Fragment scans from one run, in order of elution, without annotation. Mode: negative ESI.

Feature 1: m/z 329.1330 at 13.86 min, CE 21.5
**Big peaks (>33%)** 163.0326
**Small peaks (<8%)** 329.1304	326.1224	208.7817	164.0204	163.9032	80.9086

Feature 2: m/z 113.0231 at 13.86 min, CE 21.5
**Big peaks (>33%)** 68.9943

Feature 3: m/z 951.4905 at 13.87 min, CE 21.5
**Big peaks (>33%)** 193.9260	149.9358
**Mid-size peaks (8-33%)** 192.9281	147.9201	146.9223	91.9300	90.9321
**Small peaks (<8%)** 732.5762	165.0401	103.9302	102.9322

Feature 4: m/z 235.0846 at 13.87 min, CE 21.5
**Big peaks (>33%)** 146.9590	145.0158	128.9842	90.9321
**Mid-size peaks (8-33%)** 225.2223

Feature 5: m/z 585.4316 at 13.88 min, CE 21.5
**Big peaks (>33%)** 585.4316
**Small peaks (<8%)** 261.2229	163.0324	65.0495	65.0458

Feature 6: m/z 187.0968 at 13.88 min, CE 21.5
**Big peaks (>33%)** 187.0970	125.0960
**Mid-size peaks (8-33%)** 142.8969
**Small peaks (<8%)** 159.8928	158.8924	143.8980	126.0991	125.0593

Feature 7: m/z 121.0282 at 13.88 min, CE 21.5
**Big peaks (>33%)** 121.0282	69.7546
**Mid-size peaks (8-33%)** 69.7505
**Small peaks (<8%)** 97.2694	94.0285	72.5771	63.5890	62.1045	50.6527

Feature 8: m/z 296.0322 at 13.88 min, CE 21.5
**Big peaks (>33%)** 296.0322
**Small peaks (<8%)** 162.8507	52.9928

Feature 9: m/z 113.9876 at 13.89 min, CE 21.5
**Big peaks (>33%)** 69.9976	68.9942
**Mid-size peaks (8-33%)** 113.9877	97.9301
**Small peaks (<8%)** 57.0331

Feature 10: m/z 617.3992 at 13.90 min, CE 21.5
**Big peaks (>33%)** 68.9903
**Mid-size peaks (8-33%)** 571.3954
**Small peaks (<8%)** 335.2381	196.1179	184.7806	154.8347	139.1036	104.0395

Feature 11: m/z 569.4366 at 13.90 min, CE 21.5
**Big peaks (>33%)** 569.4366
**Small peaks (<8%)** 543.7643	195.1817	130.9210

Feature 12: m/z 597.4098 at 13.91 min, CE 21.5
**Big peaks (>33%)** 597.4100	163.0324
**Mid-size peaks (8-33%)** 579.4000	569.4169	245.0755
**Small peaks (<8%)** 436.4397	364.9131	325.1489	233.0436	162.0243	147.0547	103.9144	95.9501	68.9127

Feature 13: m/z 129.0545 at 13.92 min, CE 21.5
**Big peaks (>33%)** 85.0282	84.9837
**Mid-size peaks (8-33%)** 90.0663	77.1049

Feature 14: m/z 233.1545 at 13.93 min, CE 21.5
**Big peaks (>33%)** 233.1543
**Small peaks (<8%)** 219.0664	83.0486

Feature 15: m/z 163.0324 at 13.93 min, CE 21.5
**Big peaks (>33%)** 163.0322
**Mid-size peaks (8-33%)** 119.0489	118.9910

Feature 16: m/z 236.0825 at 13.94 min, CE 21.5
**Big peaks (>33%)** 178.0399	176.0246
**Mid-size peaks (8-33%)** 236.0832	218.9609	203.0719	174.0086	150.9694	103.9191	103.1256	91.9298

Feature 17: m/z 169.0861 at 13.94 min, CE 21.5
**Big peaks (>33%)** 169.0861	125.0959	71.0471
**Mid-size peaks (8-33%)** 152.9879	125.0587

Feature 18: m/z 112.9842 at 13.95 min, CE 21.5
**Big peaks (>33%)** 68.9943
**Mid-size peaks (8-33%)** 112.9842

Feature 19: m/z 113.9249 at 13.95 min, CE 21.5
**Big peaks (>33%)** 113.9250	69.9976	68.9943
**Mid-size peaks (8-33%)** 97.9300
**Small peaks (<8%)** 82.9868	82.0716	81.0517	67.0732

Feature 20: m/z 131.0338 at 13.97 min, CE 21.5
**Big peaks (>33%)** 131.0339	113.9251	87.0438	85.0644
**Mid-size peaks (8-33%)** 99.9246

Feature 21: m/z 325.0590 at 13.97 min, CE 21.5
**Big peaks (>33%)** 325.0590
**Mid-size peaks (8-33%)** 163.0326	162.0247
**Small peaks (<8%)** 161.0165

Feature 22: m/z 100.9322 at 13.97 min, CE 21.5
**Big peaks (>33%)** 100.9322
**Small peaks (<8%)** 57.0330

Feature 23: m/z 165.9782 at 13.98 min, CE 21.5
**Big peaks (>33%)** 165.9781
**Small peaks (<8%)** 134.0059	57.9745

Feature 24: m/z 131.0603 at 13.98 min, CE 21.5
**Big peaks (>33%)** 131.0603
**Mid-size peaks (8-33%)** 113.9250	87.0438
**Small peaks (<8%)** 85.0644	60.9963

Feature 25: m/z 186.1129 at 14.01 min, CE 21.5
**Big peaks (>33%)** 186.1127	125.0960
**Mid-size peaks (8-33%)** 158.8920	142.8973
**Small peaks (<8%)** 124.1590	121.9639	102.9156	92.0264	84.9207

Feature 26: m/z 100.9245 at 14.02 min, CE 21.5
**Big peaks (>33%)** 100.9246
**Mid-size peaks (8-33%)** 70.5845
**Small peaks (<8%)** 75.2196	70.7014	57.5883

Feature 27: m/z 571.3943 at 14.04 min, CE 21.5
**Big peaks (>33%)** 571.3943	163.0326
**Mid-size peaks (8-33%)** 553.3849	543.3987	245.0753
**Small peaks (<8%)** 162.0248	147.0551	71.1032

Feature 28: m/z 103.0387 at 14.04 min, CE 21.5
**Big peaks (>33%)** 68.9820	57.0331
**Mid-size peaks (8-33%)** 103.0387
**Small peaks (<8%)** 90.0296	59.0488

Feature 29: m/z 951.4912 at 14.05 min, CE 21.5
**Big peaks (>33%)** 193.9261	149.9359
**Mid-size peaks (8-33%)** 192.9285	147.9201	146.9222	91.9300	90.9320
**Small peaks (<8%)** 148.9378

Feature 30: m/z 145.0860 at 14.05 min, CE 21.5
**Big peaks (>33%)** 115.9194	100.9322
**Mid-size peaks (8-33%)** 101.0594	83.0487
**Small peaks (<8%)** 145.0858	116.9272	116.9194	99.9244	99.0801

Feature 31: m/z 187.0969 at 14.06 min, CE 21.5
**Big peaks (>33%)** 187.0969	125.0959
**Mid-size peaks (8-33%)** 159.8927
**Small peaks (<8%)** 158.8920	143.8980	142.8967	126.9330	126.0994	115.9195	99.9245	83.9215	51.9240

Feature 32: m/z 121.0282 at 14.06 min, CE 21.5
**Big peaks (>33%)** 121.0283
**Small peaks (<8%)** 93.9004	90.9914	82.0215

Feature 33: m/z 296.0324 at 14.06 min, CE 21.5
**Big peaks (>33%)** 296.0324
**Small peaks (<8%)** 154.9229

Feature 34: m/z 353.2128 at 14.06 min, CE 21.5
**Big peaks (>33%)** 353.2126
**Small peaks (<8%)** 348.6867	283.6868	203.1435

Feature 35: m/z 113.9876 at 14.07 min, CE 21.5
**Big peaks (>33%)** 69.9976	68.9943	68.9161
**Mid-size peaks (8-33%)** 113.9875	97.9301	68.9203
**Small peaks (<8%)** 64.9539

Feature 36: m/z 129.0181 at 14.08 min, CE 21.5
**Big peaks (>33%)** 97.2695	97.2641	92.1910	91.1608	85.0282	84.9837	79.5217	77.1424	71.7243

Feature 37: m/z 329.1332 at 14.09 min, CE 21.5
**Big peaks (>33%)** 163.0326
**Small peaks (<8%)** 329.1332	224.0881	131.9874

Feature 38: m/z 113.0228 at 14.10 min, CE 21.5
**Big peaks (>33%)** 68.9943

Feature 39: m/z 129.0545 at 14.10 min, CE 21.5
**Big peaks (>33%)** 129.0548	101.0232	99.9242	85.0279	84.9838

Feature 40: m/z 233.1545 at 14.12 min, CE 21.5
**Big peaks (>33%)** 233.1542
**Small peaks (<8%)** 219.1681	105.0354	83.0491	77.9685	76.9486	68.8897

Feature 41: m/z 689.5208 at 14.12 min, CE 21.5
**Big peaks (>33%)** 253.2174	158.9746	115.9194
**Mid-size peaks (8-33%)** 256.2358	255.2325	254.2200	100.9322

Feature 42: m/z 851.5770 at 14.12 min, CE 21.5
**Big peaks (>33%)** 163.0326
**Mid-size peaks (8-33%)** 805.5671
**Small peaks (<8%)** 657.7106

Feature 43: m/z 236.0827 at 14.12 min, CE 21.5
**Big peaks (>33%)** 178.0405	176.0246
**Mid-size peaks (8-33%)** 236.0845	174.0086	171.8872	136.9125	116.9006	103.9186	91.9298	50.9667
**Small peaks (<8%)** 52.0492

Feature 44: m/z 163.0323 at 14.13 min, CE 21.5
**Big peaks (>33%)** 163.0323
**Mid-size peaks (8-33%)** 119.0490	118.9911
**Small peaks (<8%)** 91.0173	55.0848

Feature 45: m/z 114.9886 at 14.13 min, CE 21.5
**Big peaks (>33%)** 99.9244	68.9943
**Mid-size peaks (8-33%)** 97.9298
**Small peaks (<8%)** 71.0487

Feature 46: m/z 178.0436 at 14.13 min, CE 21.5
**Big peaks (>33%)** 178.0435	162.0250
**Mid-size peaks (8-33%)** 146.0472
**Small peaks (<8%)** 174.0084	107.1195	102.1163	90.9217

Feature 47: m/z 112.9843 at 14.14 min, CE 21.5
**Big peaks (>33%)** 68.9943
**Mid-size peaks (8-33%)** 112.9843

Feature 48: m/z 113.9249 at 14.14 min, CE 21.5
**Big peaks (>33%)** 113.9250	69.9976	68.9943
**Mid-size peaks (8-33%)** 97.9301

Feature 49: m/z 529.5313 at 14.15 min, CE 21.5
**Big peaks (>33%)** 529.5332
**Mid-size peaks (8-33%)** 266.2491
**Small peaks (<8%)** 499.5229	497.5064	481.5096	305.3198	282.2443	270.2817	244.2662	241.2167	240.2336	223.2064	70.8942	70.8901

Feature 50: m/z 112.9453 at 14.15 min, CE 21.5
**Big peaks (>33%)** 68.9943

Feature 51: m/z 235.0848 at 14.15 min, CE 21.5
**Big peaks (>33%)** 146.9586	145.0161	90.9319
**Mid-size peaks (8-33%)** 173.0105	128.9842

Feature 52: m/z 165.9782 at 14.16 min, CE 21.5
**Big peaks (>33%)** 165.9781
**Small peaks (<8%)** 134.0058	57.9745

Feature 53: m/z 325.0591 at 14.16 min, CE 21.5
**Big peaks (>33%)** 325.0589
**Mid-size peaks (8-33%)** 163.0326	162.0247
**Small peaks (<8%)** 161.0172

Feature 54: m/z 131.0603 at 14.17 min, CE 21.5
**Big peaks (>33%)** 131.0604
**Mid-size peaks (8-33%)** 113.9250	87.0438
**Small peaks (<8%)** 99.9245	85.0644

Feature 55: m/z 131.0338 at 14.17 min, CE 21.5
**Big peaks (>33%)** 113.9248	99.9245	87.0438
**Mid-size peaks (8-33%)** 131.0341	85.0642	77.9242

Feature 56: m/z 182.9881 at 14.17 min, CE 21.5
**Big peaks (>33%)** 112.9843
**Mid-size peaks (8-33%)** 139.1115	68.9942
**Small peaks (<8%)** 121.0638	111.0434	85.8990	83.9412	74.9095	74.0425

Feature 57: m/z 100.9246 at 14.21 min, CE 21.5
**Big peaks (>33%)** 100.9247
**Small peaks (<8%)** 95.0260

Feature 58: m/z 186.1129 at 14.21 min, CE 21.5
**Big peaks (>33%)** 186.1128	125.0959
**Mid-size peaks (8-33%)** 158.8922
**Small peaks (<8%)** 142.8972	87.9301

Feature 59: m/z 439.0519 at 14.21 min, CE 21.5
**Big peaks (>33%)** 325.0592	112.9842	70.0302	70.0258
**Mid-size peaks (8-33%)** 142.8938	68.9940

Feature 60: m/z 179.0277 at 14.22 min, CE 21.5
**Big peaks (>33%)** 179.0274
**Mid-size peaks (8-33%)** 163.0275	162.0251	146.0479	134.9872	84.9892	71.0123
**Small peaks (<8%)** 164.0245

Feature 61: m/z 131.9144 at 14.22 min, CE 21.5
**Big peaks (>33%)** 115.9194
**Mid-size peaks (8-33%)** 100.9325
**Small peaks (<8%)** 99.9244

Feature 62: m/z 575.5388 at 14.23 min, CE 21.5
**Big peaks (>33%)** 529.5333

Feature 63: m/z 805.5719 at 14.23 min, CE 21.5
**Big peaks (>33%)** 163.0326

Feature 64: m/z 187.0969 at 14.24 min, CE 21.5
**Big peaks (>33%)** 187.0970	125.0959
**Mid-size peaks (8-33%)** 159.8932	143.8980
**Small peaks (<8%)** 169.0863	158.8923	156.9473	142.8972	126.0993	99.9245

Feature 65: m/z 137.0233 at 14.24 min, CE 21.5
**Big peaks (>33%)** 137.0234	93.0332
**Small peaks (<8%)** 125.0767	83.9996

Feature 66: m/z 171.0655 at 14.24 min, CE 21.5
**Big peaks (>33%)** 171.0650	127.0752	71.0128
**Mid-size peaks (8-33%)** 109.0645

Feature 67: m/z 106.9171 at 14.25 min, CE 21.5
**Big peaks (>33%)** 106.9170	97.2664
**Mid-size peaks (8-33%)** 89.9242	86.6345	78.4088	52.5046

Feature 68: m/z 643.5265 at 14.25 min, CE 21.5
**Big peaks (>33%)** 112.9842
**Mid-size peaks (8-33%)** 68.9942

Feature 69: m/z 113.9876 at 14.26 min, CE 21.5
**Big peaks (>33%)** 69.9976	68.9943
**Mid-size peaks (8-33%)** 113.9877	97.9300

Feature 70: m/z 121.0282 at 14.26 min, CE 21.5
**Big peaks (>33%)** 121.0283
**Mid-size peaks (8-33%)** 70.5735
**Small peaks (<8%)** 97.2660	94.3935	94.0286	81.2556	65.8279	63.4062

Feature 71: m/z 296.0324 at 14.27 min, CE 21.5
**Big peaks (>33%)** 296.0323
**Small peaks (<8%)** 255.1625

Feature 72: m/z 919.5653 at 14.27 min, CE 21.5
**Big peaks (>33%)** 112.9843
**Mid-size peaks (8-33%)** 68.9943
**Small peaks (<8%)** 71.0471

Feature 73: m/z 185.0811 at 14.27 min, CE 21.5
**Big peaks (>33%)** 185.0812	156.8939	141.0910	140.8987
**Mid-size peaks (8-33%)** 125.0959	63.0211

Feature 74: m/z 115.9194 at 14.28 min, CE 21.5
**Big peaks (>33%)** 115.9194
**Mid-size peaks (8-33%)** 99.9244

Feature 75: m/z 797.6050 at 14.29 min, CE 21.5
**Big peaks (>33%)** 737.5835	288.2928
**Mid-size peaks (8-33%)** 241.2174
**Small peaks (<8%)** 466.2943	81.9561

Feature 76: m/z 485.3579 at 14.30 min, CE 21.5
**Big peaks (>33%)** 485.3573
**Mid-size peaks (8-33%)** 457.3621	163.0327
**Small peaks (<8%)** 452.3487	162.0250	158.9741	147.0549	115.9194	111.0120	53.9297

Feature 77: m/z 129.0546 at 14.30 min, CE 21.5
**Big peaks (>33%)** 129.0547	101.0230	99.9244	85.0278	84.9836	56.9295

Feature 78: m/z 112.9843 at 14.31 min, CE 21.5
**Big peaks (>33%)** 68.9943
**Mid-size peaks (8-33%)** 112.9843

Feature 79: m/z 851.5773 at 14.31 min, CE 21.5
**Big peaks (>33%)** 163.0326
**Mid-size peaks (8-33%)** 805.5733

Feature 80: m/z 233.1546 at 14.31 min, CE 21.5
**Big peaks (>33%)** 233.1543
**Mid-size peaks (8-33%)** 69.9697
**Small peaks (<8%)** 188.9417	83.0489

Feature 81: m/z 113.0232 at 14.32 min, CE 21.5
**Big peaks (>33%)** 68.9943

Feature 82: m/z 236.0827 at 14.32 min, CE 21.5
**Big peaks (>33%)** 178.0402	176.0242
**Mid-size peaks (8-33%)** 236.0836	174.0088	103.9186	91.9300	70.9449	70.9408
**Small peaks (<8%)** 69.9542	69.0851

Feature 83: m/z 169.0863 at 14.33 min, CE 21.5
**Big peaks (>33%)** 169.0857	125.0959
**Mid-size peaks (8-33%)** 125.0600	97.0645

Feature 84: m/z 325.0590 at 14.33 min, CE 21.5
**Big peaks (>33%)** 325.0590
**Mid-size peaks (8-33%)** 163.0326	162.0248
**Small peaks (<8%)** 161.0168

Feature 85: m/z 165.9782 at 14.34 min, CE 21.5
**Big peaks (>33%)** 165.9781
**Small peaks (<8%)** 134.0057	57.9745

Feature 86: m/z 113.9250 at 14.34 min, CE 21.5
**Big peaks (>33%)** 113.9249	69.9977	68.9943
**Mid-size peaks (8-33%)** 97.9300
**Small peaks (<8%)** 59.0487

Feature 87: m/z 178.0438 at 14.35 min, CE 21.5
**Big peaks (>33%)** 178.0434	162.0246
**Small peaks (<8%)** 174.0090	162.8884	161.8888	153.8526	84.9892	60.0659

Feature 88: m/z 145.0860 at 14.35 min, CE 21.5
**Big peaks (>33%)** 115.9194	100.9322
**Mid-size peaks (8-33%)** 116.9195
**Small peaks (<8%)** 116.9274	101.9323	101.0596	99.9242

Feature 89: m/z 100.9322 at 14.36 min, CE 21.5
**Big peaks (>33%)** 100.9322
**Mid-size peaks (8-33%)** 100.9247	99.9244
**Small peaks (<8%)** 100.9632	100.8982

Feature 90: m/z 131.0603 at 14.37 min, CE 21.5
**Big peaks (>33%)** 131.0604	113.9249
**Mid-size peaks (8-33%)** 99.9246	87.0436
**Small peaks (<8%)** 98.9384	85.9842	85.0647	51.9927

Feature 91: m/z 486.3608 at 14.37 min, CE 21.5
**Big peaks (>33%)** 486.3603
**Mid-size peaks (8-33%)** 458.3660	163.0329
**Small peaks (<8%)** 426.8670	176.0344	164.0353	158.9745	154.0897	148.0585	147.0553	109.9644	54.0411

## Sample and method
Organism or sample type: Solanum lycopersicum
Acquired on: Thermo Q Exactive Plus Orbitrap
Study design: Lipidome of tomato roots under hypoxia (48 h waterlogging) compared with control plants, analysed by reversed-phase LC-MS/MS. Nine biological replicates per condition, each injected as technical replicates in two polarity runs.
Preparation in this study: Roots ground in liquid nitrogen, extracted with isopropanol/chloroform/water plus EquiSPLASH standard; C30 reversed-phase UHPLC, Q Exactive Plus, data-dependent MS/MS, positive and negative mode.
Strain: Moneymaker
Extract: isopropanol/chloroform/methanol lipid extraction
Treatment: control (no waterlogging)
Method: C30 reversed phase, negative mode
Material: roots
Data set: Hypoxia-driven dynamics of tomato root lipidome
